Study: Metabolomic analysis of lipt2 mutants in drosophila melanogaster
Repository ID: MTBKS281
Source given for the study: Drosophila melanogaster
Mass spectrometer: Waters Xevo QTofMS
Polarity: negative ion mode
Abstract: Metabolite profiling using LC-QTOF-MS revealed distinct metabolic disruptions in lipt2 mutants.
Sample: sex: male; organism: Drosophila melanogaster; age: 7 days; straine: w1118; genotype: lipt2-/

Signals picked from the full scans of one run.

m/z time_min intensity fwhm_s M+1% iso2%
118.968 10.81 7.1e0 9 - -
190.065 10.81 2.0e0 6 - -
154.086 10.82 1.6e1 11 - -
104.956 10.82 6.1e0 7 - -
111.085 10.82 5.1e0 6 - -
142.021 10.83 2.1e1 20 - -
101.021 10.85 6.1e0 5 - -
199.809 10.85 4.1e0 8 - -
87.008 10.87 8.1e0 8 - -
182.998 10.87 3.0e0 6 - -
142.017 10.88 2.2e1 18 - -
96.971 10.88 5.1e0 7 - -
159.069 10.88 5.1e0 6 - -
120.930 10.89 9.7e0 10 - -
94.928 10.89 9.1e0 7 - -
117.022 10.89 6.4e0 7 - -
224.978 10.89 6.1e0 12 - -
146.969 10.89 3.0e0 6 - -
238.991 10.90 1.1e1 8 - -
114.059 10.92 4.1e0 10 - -
188.095 10.92 3.0e0 3 - -
73.031 10.93 5.1e0 6 - -
83.026 10.93 3.0e0 5 - -
153.057 10.94 4.1e0 7 - -
85.034 10.95 2.0e0 7 - -
174.079 10.96 4.9e0 5 - -
118.972 10.97 7.1e0 4 - -
337.199 10.97 2.0e0 4 - -
199.811 10.99 7.1e0 6 - -
74.943 10.99 6.1e0 8 - -
202.983 11.00 1.0e1 12 - -
129.017 11.00 4.1e0 8 - -
99.047 11.01 1.2e1 4 - -
96.961 11.01 6.8e0 10 - -
161.088 11.01 5.1e0 6 - -
87.050 11.01 5.1e0 3 - -
204.090 11.01 4.1e0 11 - -
134.946 11.02 1.5e1 4 - -
260.875 11.02 1.3e1 4 - -
182.986 11.02 4.7e0 4 - -
80.976 11.02 3.0e0 10 - -
91.004 11.03 5.1e0 6 - -
145.054 11.03 3.0e0 8 - -
276.852 11.04 2.3e1 4 - -
200.100 11.04 2.2e1 15 - -
184.063 11.04 1.4e1 13 - -
118.932 11.06 2.5e1 40 - -
87.043 11.06 7.5e0 5 - -
78.921 11.06 2.0e0 6 - -
134.940 11.07 1.5e1 11 - -
158.668 11.08 2.0e0 4 - -
102.959 11.09 1.4e1 15 - -
134.892 11.09 6.1e0 8 - -
83.028 11.09 2.0e0 8 - -
157.993 11.10 2.2e1 4 - -
130.946 11.10 1.9e1 8 - -
172.098 11.10 1.5e1 6 - -
202.098 11.10 1.5e1 7 - -
101.020 11.10 5.3e0 5 - -
224.978 11.10 5.1e0 4 - -
73.030 11.10 4.1e0 9 - -
158.844 11.10 3.0e0 7 - -
290.160 11.10 2.0e0 4 - -
237.070 11.11 3.0e0 7 - -
134.945 11.13 2.0e1 7 - -
169.050 11.13 1.2e1 4 - -
115.035 11.13 4.1e0 4 - -
257.817 11.13 4.1e0 7 - -
221.077 11.14 6.6e0 4 - -
103.044 11.14 5.3e0 6 - -
156.071 11.15 2.9e1 5 - -
217.001 11.15 2.6e1 4 - -
105.021 11.15 8.1e0 8 - -
85.032 11.15 4.1e0 8 - -
165.017 11.16 2.2e1 8 - -
60.022 11.16 7.1e0 17 - -
94.926 11.16 5.2e0 6 - -
158.813 11.16 3.0e0 7 - -
162.982 11.17 2.4e1 9 - -
142.021 11.17 2.2e1 16 - -
199.808 11.17 1.1e1 6 - -
219.853 11.17 3.0e0 5 - -
237.070 11.17 3.0e0 7 - -
217.004 11.18 2.1e1 5 - -
120.928 11.18 1.2e1 9 - -
94.930 11.18 6.1e0 8 - -
144.975 11.20 1.4e1 16 - -
96.965 11.20 6.2e0 6 - -
129.087 11.20 4.1e0 4 - -
169.054 11.21 1.1e1 4 - -
114.065 11.21 2.0e0 4 - -
217.048 11.22 2.6e1 9 - -
116.975 11.22 2.5e1 17 - -
121.031 11.22 9.1e0 13 - -
202.988 11.22 6.1e0 5 - -
80.978 11.22 3.0e0 6 - -
184.829 11.22 3.0e0 4 - -
119.037 11.23 2.8e1 17 - -
238.993 11.23 1.3e1 4 - -
175.094 11.23 1.0e1 4 - -
186.074 11.23 6.1e0 6 - -
101.064 11.23 3.8e0 7 - -
143.220 11.24 3.0e0 4 - -
104.953 11.25 7.1e0 7 - -
157.998 11.27 2.6e1 11 - -
195.810 11.27 2.4e1 11 - -
92.931 11.27 1.0e1 30 - -
87.047 11.27 1.0e1 9 - -
200.093 11.28 2.0e1 6 - -
171.065 11.28 1.9e1 6 - -
110.899 11.29 2.4e1 26 - -
102.959 11.29 1.4e1 15 - -
272.117 11.29 4.6e0 6 - -
91.005 11.29 4.1e0 10 - -
96.962 11.29 4.1e0 6 - -
104.957 11.29 3.0e0 4 - -
218.006 11.29 3.0e0 7 - -
184.067 11.30 9.1e0 6 - -
151.040 11.34 3.0e0 6 - -
188.094 11.35 3.0e0 7 - -
92.927 11.36 1.4e1 10 - -
120.931 11.36 1.0e1 11 - -
204.090 11.36 5.1e0 5 - -
179.839 11.36 3.0e0 4 - -
100.935 11.37 1.3e1 12 - -
172.061 11.38 3.1e0 4 - -
217.046 11.41 2.7e1 8 - -
199.806 11.41 2.5e1 5 - -
130.945 11.41 1.8e1 6 - -
128.006 11.41 9.1e0 6 - -
160.993 11.41 3.0e0 5 - -
102.956 11.42 1.9e1 8 - -
137.025 11.42 1.3e1 5 - -
85.032 11.42 3.0e0 3 - -
134.944 11.43 1.5e1 15 - -
60.017 11.43 9.1e0 6 - -
99.046 11.44 1.7e1 7 - -
144.972 11.44 1.4e1 8 - -
219.047 11.44 1.0e1 16 - -
255.068 11.45 1.6e1 5 - -
159.101 11.45 8.7e0 9 - -
306.115 11.45 7.2e0 4 - -
121.031 11.46 1.3e1 11 - -
139.076 11.46 1.1e1 6 - -
118.978 11.46 7.1e0 4 - -
159.915 11.49 4.1e0 6 - -
507.990 11.51 2.7e1 3 - -
142.018 11.51 2.0e1 9 - -
618.914 11.51 1.5e1 6 - -
151.039 11.51 3.0e0 8 - -
581.902 11.52 2.6e1 4 - -
280.128 11.52 2.1e1 5 - -
134.899 11.52 1.1e1 4 - -
173.077 11.52 1.0e1 12 - -
201.804 11.52 1.0e1 8 - -
131.031 11.52 3.0e0 5 - -
181.069 11.53 2.8e1 15 - -
191.090 11.53 1.3e1 6 - -
117.020 11.53 9.1e0 6 - -
239.085 11.53 7.1e0 4 - -
215.029 11.53 2.0e0 6 - -
200.098 11.55 2.4e1 6 - -
96.964 11.55 6.1e0 4 - -
78.921 11.55 3.0e0 6 - -
594.871 11.56 6.1e0 4 - -
165.019 11.57 1.6e1 6 - -
244.155 11.58 9.3e0 8 - -
116.970 11.59 1.6e1 6 - -
169.052 11.59 1.1e1 6 - -
124.044 11.59 4.1e0 6 - -
189.077 11.59 4.1e0 6 - -
202.985 11.59 3.0e0 8 - -
262.113 11.59 3.0e0 4 - -
217.049 11.60 2.3e1 4 - -
127.071 11.60 1.1e1 5 - -
118.931 11.62 2.7e1 34 - -
115.041 11.62 5.7e0 16 - -
101.026 11.62 5.1e0 6 - -
134.891 11.62 4.5e0 4 - -
154.089 11.64 9.1e0 8 - -
85.028 11.64 4.1e0 6 - -
110.900 11.65 2.1e1 70 - -
130.953 11.65 1.8e1 7 - -
99.046 11.65 1.1e1 6 - -
172.093 11.65 8.4e0 4 - -
173.080 11.65 6.1e0 4 - -
80.978 11.65 3.0e0 4 - -
238.990 11.66 9.1e0 6 - -
328.891 11.66 2.0e0 4 - -
182.987 11.67 4.1e0 5 - -
227.073 11.67 4.1e0 4 - -
157.996 11.70 2.1e1 4 - -
175.093 11.71 3.0e1 4 - -
709.765 11.71 1.5e1 6 - -
60.017 11.71 1.1e1 4 - -
121.030 11.71 1.0e1 6 - -
728.753 11.71 8.1e0 4 - -
202.991 11.71 5.1e0 8 - -
144.972 11.72 1.6e1 8 - -
159.070 11.72 1.2e1 8 - -
